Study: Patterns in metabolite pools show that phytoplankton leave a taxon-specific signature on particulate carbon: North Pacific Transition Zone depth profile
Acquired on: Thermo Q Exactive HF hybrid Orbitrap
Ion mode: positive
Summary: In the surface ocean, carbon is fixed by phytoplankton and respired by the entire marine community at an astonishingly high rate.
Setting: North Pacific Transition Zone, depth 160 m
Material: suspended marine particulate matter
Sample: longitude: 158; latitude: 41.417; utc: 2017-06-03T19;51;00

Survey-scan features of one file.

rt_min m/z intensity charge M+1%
17.85 61.040 1.1e6 - -
17.94 95.044 8.9e5 - -
17.94 112.087 5.5e5 - -
17.94 101.071 2.7e5 - -
17.96 181.031 7.7e6 - -
17.96 114.092 4.5e5 - -
17.97 61.040 1.1e6 - -
17.97 104.071 2.8e5 - -
17.99 165.064 3.7e5 - -
18.06 90.092 4.9e5 - -
18.18 61.040 1.0e6 - -
18.23 200.042 7.3e5 - -
18.23 114.092 5.2e5 - -
18.23 90.092 4.8e5 - -
18.24 233.915 1.4e6 - -
18.26 183.028 2.2e6 - -
18.26 235.913 1.2e6 - -
18.29 103.956 2.5e5 - -
18.32 84.081 4.0e5 - -
18.33 164.067 5.5e7 - -
18.33 166.064 8.1e6 1 7
18.33 192.062 1.0e6 - -
18.33 180.044 8.4e5 - -
18.41 130.967 4.2e5 - -
18.45 61.040 9.5e5 - -
18.68 165.064 3.1e5 - -
18.71 166.046 3.3e6 - -
18.71 61.040 9.3e5 - -
18.74 90.092 4.5e5 - -
18.74 101.071 2.6e5 - -
18.84 61.040 1.1e6 - -
18.93 199.041 3.1e6 - -
19.05 90.092 4.9e5 - -
19.13 61.040 9.9e5 - -
19.19 95.044 8.7e5 - -
19.19 437.997 4.0e5 - -
19.22 165.064 3.5e5 - -
19.26 61.040 9.2e5 - -
19.28 60.056 2.6e5 - -
19.31 116.144 6.6e5 - -
19.32 166.046 3.2e6 - -
19.53 269.010 9.9e5 - -
19.53 104.071 2.5e5 - -
19.55 313.000 2.5e6 - -
19.56 239.021 1.3e6 - -
19.56 61.040 1.0e6 - -
19.67 61.040 9.6e5 - -
19.71 95.044 7.8e5 - -
19.76 90.092 4.9e5 - -
19.76 103.956 2.6e5 - -
19.80 88.076 3.5e5 - -
19.95 95.044 8.0e5 - -
20.16 314.001 7.9e5 - -
20.31 130.967 4.6e5 - -
20.36 166.046 3.1e6 1 3
20.37 95.044 7.8e5 - -
20.40 82.014 1.4e6 - -
20.45 241.019 5.5e5 - -
20.52 61.040 1.1e6 - -
20.58 226.021 4.1e5 - -
20.64 166.046 3.1e6 - -
20.72 61.040 9.3e5 - -
20.75 90.092 4.9e5 - -
20.82 61.040 1.1e6 - -
20.90 82.014 1.4e6 - -
20.90 142.054 3.7e5 - -
21.00 165.064 2.9e5 - -
21.02 82.014 1.4e6 - -
21.03 225.021 1.6e6 - -
21.03 314.997 7.3e5 - -
21.14 143.048 1.6e6 - -
21.14 95.044 8.7e5 - -
21.23 240.022 5.5e5 - -
21.26 166.046 3.2e6 - -
21.26 130.967 5.1e5 - -
21.36 82.014 1.5e6 - -
21.36 61.040 1.1e6 - -
21.44 142.052 1.4e6 - -
21.51 141.051 1.1e7 - -
21.53 153.033 4.4e5 1 6
21.60 61.040 1.1e6 - -
21.66 151.035 3.0e6 - -
21.72 201.039 9.1e5 - -
21.72 152.036 3.7e5 - -
21.75 95.044 7.9e5 - -
21.75 103.956 2.5e5 - -
21.78 130.967 4.8e5 - -
21.83 74.097 1.2e6 1 6
21.86 95.044 7.3e5 - -
21.95 64.016 1.4e6 - -
21.96 122.006 2.9e6 - -
21.96 163.033 9.2e5 - -
21.96 120.972 5.9e5 - -
21.96 237.987 4.7e5 - -
21.96 124.004 3.7e5 - -
